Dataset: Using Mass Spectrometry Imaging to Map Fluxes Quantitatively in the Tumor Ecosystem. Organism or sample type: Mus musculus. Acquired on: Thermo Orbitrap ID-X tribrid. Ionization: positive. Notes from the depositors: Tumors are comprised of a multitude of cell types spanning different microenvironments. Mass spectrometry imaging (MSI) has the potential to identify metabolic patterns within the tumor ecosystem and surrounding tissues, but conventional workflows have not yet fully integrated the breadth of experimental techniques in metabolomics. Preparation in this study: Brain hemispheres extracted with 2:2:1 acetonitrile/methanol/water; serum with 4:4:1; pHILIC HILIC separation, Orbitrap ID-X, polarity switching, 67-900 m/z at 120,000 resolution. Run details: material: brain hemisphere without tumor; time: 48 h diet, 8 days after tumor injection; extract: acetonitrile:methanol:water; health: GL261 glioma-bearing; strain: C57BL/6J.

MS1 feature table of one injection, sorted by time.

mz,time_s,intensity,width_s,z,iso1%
350.101,329,1.2e4,9,-,-
87.043,329,1.1e4,12,-,-
177.039,331,3.7e4,5,-,-
176.091,331,3.4e4,11,1,18
166.053,331,3.3e4,11,-,-
105.045,331,3.3e4,9,-,-
104.037,331,2.7e4,7,-,-
104.070,331,2.5e4,26,-,-
214.071,331,1.5e4,9,-,-
516.113,331,1.3e4,7,-,-
616.177,331,9.1e3,11,-,-
215.055,331,8.1e3,9,-,-
118.086,333,3.4e4,12,-,-
144.102,333,2.2e4,9,-,-
176.971,333,2.0e4,16,-,-
167.048,333,2.0e4,9,-,-
439.034,333,1.1e4,9,-,-
123.964,335,6.3e4,11,-,-
116.071,335,3.8e4,22,-,-
368.082,335,3.4e4,12,-,-
192.050,335,3.1e4,9,-,-
103.956,335,2.9e4,11,-,-
351.056,335,2.6e4,11,-,-
141.018,335,1.9e4,9,-,-
370.098,335,1.8e4,9,-,-
189.086,335,1.7e4,7,-,-
95.013,335,1.6e4,9,-,-
237.006,335,1.5e4,7,-,-
120.065,335,1.4e4,14,-,-
352.117,335,1.2e4,11,-,-
210.899,335,1.1e4,7,-,-
399.013,335,1.0e4,7,-,-
250.941,335,1.0e4,9,-,-
106.052,335,7.6e3,7,-,-
128.071,335,7.0e3,9,-,-
396.946,335,6.3e3,11,-,-
394.332,335,5.8e3,20,-,-
126.055,335,4.6e3,16,-,-
176.092,336,6.7e4,9,1,9
127.073,336,4.8e4,16,-,-
276.999,336,3.5e4,11,-,-
360.061,336,2.3e4,9,-,-
263.002,336,2.1e4,11,-,-
100.076,336,2.0e4,9,-,-
461.017,336,1.9e4,11,-,-
373.038,336,1.9e4,11,-,-
382.043,336,1.7e4,9,-,-
378.084,336,1.6e4,9,-,-
298.040,336,1.5e4,12,-,-
194.064,336,1.4e4,9,-,-
255.017,336,1.3e4,9,-,-
233.911,336,1.3e4,9,-,-
272.043,336,8.6e3,7,-,-
296.973,336,8.5e3,9,-,-
200.128,336,8.2e3,11,-,-
281.013,336,7.9e3,12,-,-
365.105,336,7.1e3,14,-,-
314.983,336,6.6e3,7,-,-
98.060,336,5.6e3,14,-,-
129.018,336,4.8e3,7,-,-
365.207,336,4.6e3,22,-,-
224.113,336,4.3e3,7,-,-
380.972,338,5.8e4,16,-,-
217.155,338,5.5e4,11,1,13
199.021,338,4.5e4,14,-,-
376.017,338,4.1e4,12,-,-
340.980,338,3.6e4,12,-,-
375.053,338,3.5e4,11,1,17
389.086,338,2.2e4,9,-,-
130.159,338,2.1e4,7,-,-
219.995,338,1.8e4,14,-,-
354.976,338,1.8e4,12,-,-
152.057,338,1.8e4,11,-,-
379.976,338,1.5e4,11,-,-
357.213,338,1.3e4,18,-,-
375.021,338,1.3e4,9,-,-
302.995,338,1.2e4,12,-,-
371.113,338,1.0e4,9,-,-
396.028,338,9.9e3,11,-,-
231.098,338,9.6e3,13,-,-
88.076,338,9.3e3,20,-,-
123.100,338,8.7e3,7,-,-
339.983,338,8.7e3,12,-,-
166.107,338,7.5e3,12,-,-
214.995,338,7.4e3,9,-,-
72.081,338,7.1e3,15,-,-
291.069,338,7.1e3,20,-,-
280.103,338,7.0e3,9,-,-
358.991,338,6.5e3,7,-,-
309.094,338,6.2e3,20,-,-
792.553,338,5.1e3,18,-,-
388.090,338,4.9e3,7,-,-
142.086,338,4.9e3,24,-,-
358.126,338,4.8e3,7,-,-
173.081,338,4.2e3,19,-,-
800.660,338,4.2e3,22,-,-
203.183,338,3.3e3,17,-,-
193.133,338,3.1e3,19,-,-
246.145,340,4.7e4,11,-,-
189.087,340,4.4e4,9,-,-
